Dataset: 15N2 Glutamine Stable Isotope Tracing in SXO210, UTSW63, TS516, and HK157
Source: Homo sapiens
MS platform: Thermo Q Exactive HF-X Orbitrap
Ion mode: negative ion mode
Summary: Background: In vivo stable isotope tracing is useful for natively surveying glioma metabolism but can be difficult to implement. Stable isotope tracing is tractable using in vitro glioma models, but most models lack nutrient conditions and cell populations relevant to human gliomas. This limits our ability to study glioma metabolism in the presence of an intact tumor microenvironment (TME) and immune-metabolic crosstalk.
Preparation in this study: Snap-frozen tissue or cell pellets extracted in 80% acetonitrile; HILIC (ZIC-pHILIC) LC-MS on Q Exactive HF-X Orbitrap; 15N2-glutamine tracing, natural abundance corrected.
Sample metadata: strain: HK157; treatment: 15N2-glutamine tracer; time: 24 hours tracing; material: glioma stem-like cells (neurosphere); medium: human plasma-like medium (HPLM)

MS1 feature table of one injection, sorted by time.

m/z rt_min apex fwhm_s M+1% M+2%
136.943 1.57 2.0e5 41 - -
241.039 1.57 1.2e5 43 - -
329.233 1.57 1.1e5 25 - -
177.092 1.57 9.3e4 7 - -
127.003 1.57 8.4e4 15 - -
464.314 1.57 7.3e4 28 - -
225.111 1.57 7.3e4 8 - -
309.170 1.57 6.5e4 20 - -
135.031 1.57 5.8e4 35 - -
379.216 1.57 5.0e4 9 - -
130.957 1.57 4.9e4 17 - -
225.025 1.57 4.9e4 17 - -
214.145 1.57 4.8e4 10 - -
814.561 1.57 4.7e4 9 - -
236.021 1.57 4.7e4 33 - -
161.018 1.57 4.1e4 12 - -
270.207 1.59 4.4e5 14 16 -
85.999 1.59 6.8e4 30 - -
212.075 1.59 6.4e4 40 - -
155.947 1.59 4.8e4 14 - -
163.971 1.59 4.3e4 26 - -
116.961 1.59 3.9e4 20 - -
96.977 1.61 3.2e5 10 - -
185.118 1.61 9.6e4 22 - -
138.002 1.61 8.8e4 24 - -
185.014 1.61 8.2e4 10 - -
120.038 1.61 5.7e4 12 - -
140.986 1.61 5.5e4 41 - -
255.066 1.61 4.2e4 7 - -
134.996 1.62 8.3e4 25 - -
283.048 1.62 6.8e4 44 - -
126.019 1.62 6.0e4 35 - -
206.011 1.62 5.2e4 23 - -
137.991 1.62 5.1e4 24 - -
135.974 1.62 5.0e4 32 - -
160.015 1.64 2.3e5 67 - -
198.023 1.64 5.8e4 10 - -
229.936 1.64 5.3e4 7 - -
222.976 1.64 5.0e4 16 - -
121.944 1.64 4.4e4 9 - -
146.966 1.66 2.5e5 23 - -
187.134 1.66 1.7e5 10 - -
132.923 1.66 1.0e5 55 - -
168.913 1.66 8.2e4 16 - -
270.935 1.66 6.8e4 12 - -
141.937 1.66 4.3e4 20 - -
139.978 1.66 4.2e4 13 - -
110.025 1.66 3.6e4 8 - -
95.980 1.68 5.0e5 139 - -
96.977 1.68 3.2e5 6 - -
169.015 1.68 2.2e5 162 - -
139.938 1.68 1.7e5 40 - -
173.118 1.68 1.1e5 9 - -
218.010 1.68 1.0e5 169 - -
342.228 1.68 6.5e4 16 - -
196.065 1.68 5.5e4 25 - -
332.174 1.68 5.3e4 17 - -
174.964 1.68 4.9e4 8 - -
203.021 1.68 4.5e4 16 - -
166.016 1.70 1.1e5 9 - -
87.047 1.70 6.9e4 17 - -
184.938 1.70 6.3e4 14 - -
436.283 1.70 5.6e4 15 - -
422.327 1.70 5.4e4 14 - -
101.981 1.70 5.0e4 21 - -
261.029 1.70 4.6e4 38 - -
154.087 1.70 4.1e4 9 - -
96.244 1.70 3.7e4 32 - -
289.101 1.72 3.1e5 10 22 39
156.001 1.72 1.4e5 53 - -
181.035 1.72 1.3e5 44 - -
87.020 1.72 1.2e5 47 - -
127.003 1.72 1.1e5 14 - -
384.833 1.72 1.0e5 20 - -
77.969 1.72 9.0e4 36 - -
132.020 1.72 8.8e4 154 - -
214.939 1.72 8.3e4 9 - -
159.102 1.72 7.2e4 21 - -
210.005 1.72 7.2e4 66 - -
223.031 1.72 7.0e4 47 - -
246.057 1.72 6.1e4 18 - -
135.916 1.72 5.1e4 33 - -
185.948 1.72 4.7e4 10 - -
73.031 1.72 4.4e4 5 - -
163.076 1.74 5.5e5 8 - -
149.994 1.74 2.6e5 174 - -
329.190 1.74 2.3e5 15 - -
153.020 1.74 1.8e5 59 - -
121.004 1.74 1.8e5 67 - -
213.018 1.74 1.4e5 40 - -
195.014 1.74 1.2e5 37 - -
138.944 1.74 5.9e4 15 - -
333.091 1.76 5.7e5 10 16 -
195.079 1.76 4.9e5 7 - -
232.924 1.76 2.0e5 38 - -
183.926 1.76 2.0e5 8 - -
256.192 1.76 1.2e5 13 - -
329.004 1.76 1.0e5 7 - -
78.958 1.76 6.0e4 9 - -
215.021 1.76 5.2e4 17 - -
